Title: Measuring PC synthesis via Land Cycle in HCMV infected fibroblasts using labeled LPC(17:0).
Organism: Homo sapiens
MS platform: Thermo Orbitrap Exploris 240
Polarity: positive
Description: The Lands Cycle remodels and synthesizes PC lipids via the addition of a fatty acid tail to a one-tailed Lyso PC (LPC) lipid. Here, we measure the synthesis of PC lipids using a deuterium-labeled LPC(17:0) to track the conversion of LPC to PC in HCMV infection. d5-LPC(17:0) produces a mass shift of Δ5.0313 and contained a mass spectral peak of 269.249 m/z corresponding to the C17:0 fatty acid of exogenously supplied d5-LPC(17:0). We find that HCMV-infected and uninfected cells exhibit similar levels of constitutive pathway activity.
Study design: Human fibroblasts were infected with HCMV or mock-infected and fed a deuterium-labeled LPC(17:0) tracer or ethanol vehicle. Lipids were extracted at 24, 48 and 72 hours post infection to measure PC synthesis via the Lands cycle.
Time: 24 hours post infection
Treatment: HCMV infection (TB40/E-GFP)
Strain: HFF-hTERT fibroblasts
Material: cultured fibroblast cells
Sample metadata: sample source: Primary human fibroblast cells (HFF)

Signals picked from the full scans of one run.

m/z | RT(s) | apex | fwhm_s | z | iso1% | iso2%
663.470 | 519 | 8.9e4 | 3 | - | - | -
693.524 | 519 | 8.8e4 | 3 | - | - | -
800.652 | 519 | 8.3e4 | 29 | 1 | 54 | -
724.527 | 519 | 8.2e4 | 5 | - | - | -
772.662 | 519 | 8.1e4 | 4 | - | - | -
277.180 | 519 | 7.4e4 | 26 | - | - | -
546.360 | 519 | 5.7e4 | 22 | - | - | -
634.613 | 520 | 5.0e5 | 5 | 1 | 46 | -
603.535 | 520 | 4.6e5 | 6 | 1 | 28 | -
643.527 | 520 | 4.2e5 | 7 | 1 | 35 | -
694.718 | 520 | 3.9e5 | 4 | 1 | 55 | -
656.595 | 520 | 3.3e5 | 5 | 1 | 38 | -
860.695 | 520 | 1.9e5 | 7 | 1 | 48 | -
821.679 | 520 | 1.8e5 | 17 | - | - | -
838.711 | 520 | 1.8e5 | 4 | - | - | -
790.655 | 520 | 1.5e5 | 13 | 1 | 57 | -
735.733 | 520 | 1.4e5 | 3 | - | - | -
680.702 | 520 | 1.3e5 | 4 | - | - | -
690.489 | 520 | 1.0e5 | 3 | - | - | -
874.748 | 520 | 7.3e4 | 13 | - | - | -
812.652 | 520 | 7.3e4 | 17 | - | - | -
848.652 | 520 | 6.2e4 | 18 | - | - | -
692.655 | 520 | 6.2e4 | 3 | - | - | -
451.361 | 520 | 5.7e4 | 20 | - | - | -
527.320 | 520 | 5.2e4 | 17 | - | - | -
842.662 | 521 | 5.4e5 | 17 | 1 | 50 | -
662.572 | 521 | 2.8e5 | 5 | 1 | 47 | -
859.693 | 521 | 1.5e5 | 14 | - | - | -
746.665 | 521 | 1.4e5 | 4 | - | - | -
645.545 | 521 | 7.3e4 | 5 | - | - | -
667.527 | 521 | 2.0e5 | 4 | - | - | -
824.652 | 521 | 1.6e5 | 33 | - | - | -
610.410 | 521 | 4.9e4 | 11 | - | - | -
844.668 | 523 | 8.8e4 | 23 | - | - | -
892.759 | 523 | 8.2e4 | 5 | - | - | -
632.597 | 524 | 3.6e5 | 4 | 1 | 44 | -
825.655 | 524 | 8.9e4 | 34 | - | - | -
847.695 | 524 | 8.6e4 | 19 | - | - | -
475.415 | 524 | 7.9e4 | 3 | - | - | -
610.613 | 525 | 4.0e5 | 4 | 1 | 38 | -
631.603 | 525 | 2.7e5 | 4 | 1 | 30 | 59
636.558 | 525 | 2.1e5 | 4 | 1 | 56 | -
596.566 | 525 | 1.3e5 | 4 | - | - | -
715.697 | 525 | 1.1e5 | 5 | - | - | -
655.527 | 525 | 8.7e4 | 3 | - | - | -
650.572 | 525 | 6.6e4 | 4 | - | - | -
609.545 | 525 | 6.2e4 | 3 | - | - | -
697.653 | 525 | 5.9e4 | 4 | - | - | -
710.665 | 526 | 4.9e5 | 5 | 1 | 48 | 12
706.613 | 526 | 2.0e5 | 5 | 1 | 53 | -
339.289 | 526 | 1.6e5 | 5 | - | - | -
647.501 | 526 | 1.2e5 | 5 | - | - | -
668.618 | 526 | 9.0e4 | 5 | - | - | -
689.587 | 526 | 7.6e4 | 3 | - | - | -
754.671 | 526 | 6.9e4 | 3 | - | - | -
836.694 | 526 | 2.8e5 | 5 | 1 | 46 | -
814.712 | 526 | 2.7e5 | 4 | - | - | -
642.618 | 526 | 1.3e5 | 5 | 1 | 51 | -
660.629 | 526 | 1.3e5 | 5 | 1 | 53 | -
682.611 | 526 | 8.8e4 | 7 | - | - | -
531.462 | 526 | 4.7e4 | 8 | - | - | -
803.700 | 527 | 2.0e5 | 14 | 1 | 52 | -
721.595 | 529 | 2.0e5 | 4 | 1 | 46 | -
716.640 | 529 | 1.1e5 | 3 | - | - | -
681.602 | 529 | 9.7e4 | 3 | - | - | -
800.733 | 529 | 7.1e4 | 3 | - | - | -
829.715 | 530 | 4.4e5 | 12 | 1 | 63 | 17
848.694 | 530 | 4.4e5 | 4 | 1 | 53 | -
826.712 | 530 | 4.3e5 | 4 | 1 | 54 | -
723.733 | 530 | 4.1e5 | 4 | 1 | 49 | -
636.629 | 530 | 2.3e5 | 5 | - | - | -
664.624 | 530 | 1.5e5 | 4 | - | - | -
749.729 | 530 | 1.5e5 | 3 | - | - | -
586.592 | 530 | 7.9e4 | 3 | - | - | -
658.611 | 530 | 6.1e4 | 4 | - | - | -
625.540 | 530 | 2.2e5 | 5 | - | - | -
828.647 | 530 | 2.1e5 | 7 | - | - | -
732.628 | 530 | 1.7e5 | 4 | 1 | 54 | -
850.629 | 530 | 8.0e4 | 3 | - | - | -
490.389 | 530 | 7.1e4 | 19 | - | - | -
810.636 | 530 | 6.6e4 | 9 | - | - | -
503.356 | 530 | 6.5e4 | 29 | - | - | -
489.415 | 530 | 5.6e4 | 25 | - | - | -
880.678 | 530 | 5.0e4 | 3 | - | - | -
663.496 | 531 | 5.0e5 | 5 | 1 | 47 | -
537.524 | 531 | 4.1e5 | 4 | - | - | -
724.644 | 531 | 3.1e5 | 5 | 1 | 57 | -
577.516 | 531 | 2.9e5 | 4 | - | - | -
669.577 | 531 | 2.6e5 | 5 | - | - | -
555.534 | 531 | 2.1e5 | 4 | - | - | -
715.509 | 531 | 1.8e5 | 5 | 1 | 41 | -
830.663 | 531 | 1.5e5 | 11 | - | - | -
740.640 | 531 | 9.7e4 | 15 | - | - | -
427.369 | 531 | 8.3e4 | 9 | - | - | -
850.667 | 531 | 7.0e4 | 19 | 1 | 69 | -
868.678 | 532 | 2.1e5 | 14 | - | - | -
692.666 | 532 | 1.4e5 | 4 | - | - | -
692.635 | 532 | 1.3e5 | 3 | - | - | -
826.668 | 532 | 8.5e4 | 25 | - | - | -
705.480 | 532 | 8.4e4 | 3 | - | - | -
490.316 | 532 | 5.2e4 | 11 | - | - | -
484.275 | 532 | 5.0e4 | 6 | - | - | -
742.672 | 533 | 5.5e5 | 4 | 1 | 47 | -
584.566 | 533 | 4.7e5 | 4 | 1 | 46 | -
696.606 | 533 | 4.3e5 | 4 | 1 | 44 | -
663.533 | 533 | 3.9e5 | 4 | 1 | 48 | -
735.733 | 533 | 3.6e5 | 5 | 1 | 58 | -
597.545 | 533 | 3.5e5 | 4 | 1 | 40 | -
658.578 | 533 | 3.3e5 | 5 | 1 | 50 | -
703.696 | 533 | 3.3e5 | 4 | 1 | 54 | -
686.584 | 533 | 3.3e5 | 4 | 1 | 44 | -
612.607 | 533 | 2.6e5 | 4 | - | - | -
332.321 | 533 | 2.6e5 | 4 | - | - | -
756.687 | 533 | 2.5e5 | 4 | 1 | 63 | -
1244.060 | 533 | 2.3e5 | 3 | 1 | 94 | -
741.676 | 533 | 2.1e5 | 4 | - | - | -
613.611 | 533 | 2.0e5 | 3 | - | - | -
774.748 | 533 | 1.9e5 | 3 | - | - | -
677.485 | 533 | 1.6e5 | 6 | - | - | -
673.629 | 533 | 1.6e5 | 4 | - | - | -
738.598 | 533 | 1.4e5 | 6 | - | - | -
905.668 | 533 | 1.3e5 | 12 | 1 | 59 | -
1009.803 | 533 | 1.3e5 | 5 | 1 | 68 | -
700.624 | 533 | 1.2e5 | 4 | - | - | -
714.617 | 533 | 1.1e5 | 4 | - | - | -
662.537 | 533 | 1.1e5 | 3 | - | - | -
628.587 | 533 | 1.1e5 | 4 | - | - | -
784.718 | 533 | 1.0e5 | 4 | - | - | -
721.717 | 533 | 1.0e5 | 3 | - | - | -
761.729 | 533 | 1.0e5 | 7 | - | - | -
707.540 | 533 | 9.7e4 | 3 | - | - | -
695.610 | 533 | 9.2e4 | 6 | - | - | -
707.702 | 533 | 9.1e4 | 4 | - | - | -
705.508 | 533 | 8.4e4 | 4 | - | - | -
893.681 | 533 | 6.0e4 | 11 | - | - | -
1216.064 | 534 | 5.5e5 | 5 | 1 | 76 | 37
841.714 | 534 | 4.7e5 | 12 | 1 | 56 | 20
1267.149 | 534 | 3.8e5 | 4 | 1 | 106 | 45
313.274 | 534 | 3.8e5 | 6 | - | - | -
687.514 | 534 | 3.3e5 | 5 | 1 | 36 | -
696.649 | 534 | 1.8e5 | 5 | 1 | 51 | -
672.594 | 534 | 1.4e5 | 3 | - | - | -
660.614 | 534 | 1.4e5 | 85 | - | - | -
671.637 | 534 | 1.3e5 | 4 | - | - | -
755.501 | 534 | 8.4e4 | 5 | - | - | -
863.696 | 534 | 8.0e4 | 11 | - | - | -
851.697 | 534 | 8.0e4 | 14 | - | - | -
702.400 | 534 | 6.7e4 | 16 | - | - | -
907.258 | 534 | 6.2e4 | 11 | - | - | -
381.297 | 534 | 5.7e4 | 27 | - | - | -
908.790 | 534 | 4.8e4 | 11 | - | - | -
341.305 | 534 | 5.4e5 | 6 | 1 | 19 | -
670.634 | 534 | 1.9e5 | 6 | - | - | -
766.655 | 534 | 1.7e5 | 10 | 1 | 64 | -
835.694 | 534 | 1.6e5 | 10 | - | - | -
869.681 | 534 | 1.3e5 | 15 | - | - | -
641.582 | 534 | 1.1e5 | 4 | - | - | -
704.504 | 534 | 1.0e5 | 5 | - | - | -
850.748 | 534 | 9.8e4 | 8 | - | - | -
679.430 | 534 | 9.8e4 | 5 | - | - | -
744.707 | 534 | 7.9e4 | 9 | - | - | -
827.671 | 534 | 7.3e4 | 7 | - | - | -
685.516 | 534 | 7.3e4 | 4 | - | - | -
798.681 | 534 | 5.6e4 | 16 | - | - | -
718.531 | 534 | 4.9e4 | 13 | - | - | -
780.550 | 535 | 1.3e5 | 3 | - | - | -
652.587 | 535 | 7.3e4 | 6 | - | - | -
868.759 | 535 | 6.4e4 | 5 | - | - | -
635.465 | 535 | 6.4e4 | 44 | - | - | -
861.709 | 535 | 6.1e4 | 14 | - | - | -
824.697 | 536 | 6.7e4 | 17 | 1 | 76 | -
402.208 | 536 | 5.2e4 | 36 | - | - | -
579.582 | 537 | 2.2e5 | 3 | 1 | 50 | -
784.665 | 537 | 1.4e5 | 6 | 1 | 49 | -
563.540 | 537 | 7.1e4 | 4 | - | - | -
773.587 | 537 | 4.8e4 | 30 | - | - | -
606.618 | 538 | 2.3e5 | 4 | 1 | 34 | -
603.533 | 538 | 1.1e5 | 6 | - | - | -
856.678 | 538 | 9.9e4 | 10 | - | - | -
646.611 | 539 | 2.3e5 | 4 | 1 | 54 | -
850.710 | 539 | 1.7e5 | 3 | 1 | 64 | -
828.728 | 539 | 1.6e5 | 4 | - | - | -
725.749 | 539 | 1.1e5 | 4 | - | - | -
665.569 | 539 | 9.5e4 | 31 | - | - | -
640.587 | 539 | 5.7e5 | 6 | 1 | 47 | -
645.543 | 539 | 5.6e5 | 6 | 1 | 44 | 9
664.587 | 539 | 2.3e5 | 5 | 1 | 56 | -
669.543 | 539 | 2.0e5 | 5 | 1 | 54 | -
748.681 | 539 | 1.2e5 | 5 | 1 | 55 | -
668.655 | 539 | 9.1e4 | 5 | - | - | -
339.289 | 539 | 8.5e4 | 7 | - | - | -
894.693 | 539 | 7.0e4 | 19 | - | - | -
740.676 | 540 | 4.4e5 | 7 | 1 | 47 | -
605.550 | 540 | 3.6e5 | 6 | 1 | 47 | -
724.681 | 540 | 2.8e5 | 6 | 1 | 52 | -
674.644 | 540 | 2.1e5 | 5 | 1 | 35 | -
656.634 | 540 | 2.0e5 | 5 | 1 | 63 | -
696.626 | 540 | 1.4e5 | 5 | 1 | 55 | -
752.676 | 540 | 1.3e5 | 7 | 1 | 52 | -
661.517 | 540 | 6.9e4 | 4 | - | - | -
